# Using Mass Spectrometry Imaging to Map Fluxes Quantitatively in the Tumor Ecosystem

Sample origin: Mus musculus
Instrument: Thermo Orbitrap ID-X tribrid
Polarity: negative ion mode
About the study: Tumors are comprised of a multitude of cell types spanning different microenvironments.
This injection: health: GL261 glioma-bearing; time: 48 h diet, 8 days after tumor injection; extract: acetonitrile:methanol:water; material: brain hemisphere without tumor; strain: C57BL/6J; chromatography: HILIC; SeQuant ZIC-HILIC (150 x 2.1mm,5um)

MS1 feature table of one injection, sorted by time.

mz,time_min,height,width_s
126.905,0.66,2.8e4,21
91.021,0.66,2.4e4,16
739.507,0.69,3.2e4,10
292.286,0.72,3.4e4,7
76.969,0.72,3.4e4,14
311.295,0.72,2.8e4,10
74.991,0.72,2.2e4,17
225.186,0.74,3.2e4,8
297.243,0.74,2.4e4,14
243.197,0.74,2.1e4,8
241.145,0.74,2.0e4,12
267.233,0.77,2.9e4,12
425.306,0.77,2.8e4,7
271.228,0.77,1.8e4,14
726.542,0.80,3.4e4,10
197.155,0.80,3.1e4,8
309.222,0.80,2.9e4,7
620.290,0.80,2.5e4,7
229.145,0.80,2.5e4,12
871.587,0.80,2.2e4,8
217.145,0.80,1.8e4,7
229.181,0.80,1.7e4,8
805.580,0.80,1.7e4,7
832.607,0.80,1.3e4,7
215.165,0.83,3.4e4,8
199.134,0.83,3.3e4,10
413.197,0.83,2.8e4,8
213.015,0.83,2.6e4,8
868.568,0.83,2.1e4,5
128.035,0.83,2.1e4,19
833.613,0.83,1.7e4,7
201.150,0.83,1.7e4,8
191.108,0.83,1.7e4,8
223.029,0.83,1.6e4,8
201.113,0.86,3.0e4,10
116.928,0.86,2.9e4,27
233.155,0.86,2.0e4,12
211.134,0.86,2.0e4,8
277.166,0.86,1.1e4,8
231.124,0.86,6.7e3,7
172.106,0.88,2.9e4,7
112.052,0.88,2.7e4,29
153.092,0.88,2.7e4,8
127.076,0.88,2.4e4,7
189.113,0.88,2.4e4,8
215.093,0.88,2.3e4,7
196.025,0.88,2.3e4,5
85.029,0.88,2.2e4,27
213.113,0.88,2.2e4,7
93.001,0.88,2.1e4,19
130.095,0.88,2.0e4,7
155.071,0.88,1.7e4,12
223.134,0.88,1.5e4,8
205.108,0.88,1.5e4,12
121.029,0.88,1.4e4,8
225.113,0.88,1.4e4,7
245.139,0.88,1.4e4,10
197.118,0.88,1.2e4,7
99.082,0.88,1.0e4,10
259.119,0.88,9.1e3,15
125.097,0.88,9.1e3,8
77.970,0.88,8.9e3,15
789.576,0.88,7.0e3,14
167.071,0.88,6.2e3,12
235.171,0.88,5.0e3,8
219.175,0.88,4.6e3,8
231.160,0.88,4.5e3,7
226.181,0.91,3.0e4,8
101.024,0.91,2.6e4,31
228.161,0.91,1.6e4,7
241.108,0.91,8.7e3,12
212.166,0.91,8.0e3,8
267.114,0.91,6.8e3,8
202.051,0.94,2.9e4,13
185.082,0.94,2.7e4,8
199.098,0.94,2.2e4,14
179.071,0.94,1.8e4,10
173.081,0.94,1.7e4,17
172.991,0.94,1.4e4,8
211.098,0.94,1.4e4,10
193.087,0.94,1.1e4,8
178.051,0.94,1.0e4,12
214.181,0.94,5.6e3,7
219.124,0.94,5.4e3,8
825.590,0.94,4.7e3,12
137.024,0.97,3.2e4,7
126.905,0.97,2.7e4,10
93.035,0.97,2.6e4,10
143.070,0.97,2.3e4,8
75.962,0.97,1.3e4,14
210.077,0.97,1.2e4,8
136.040,1.00,3.5e4,9
169.087,1.00,3.2e4,15
151.040,1.00,2.9e4,9
171.012,1.00,2.8e4,5
480.310,1.00,2.8e4,10
187.094,1.00,2.7e4,7
584.357,1.00,2.5e4,10
151.076,1.00,2.1e4,5
468.239,1.00,2.0e4,10
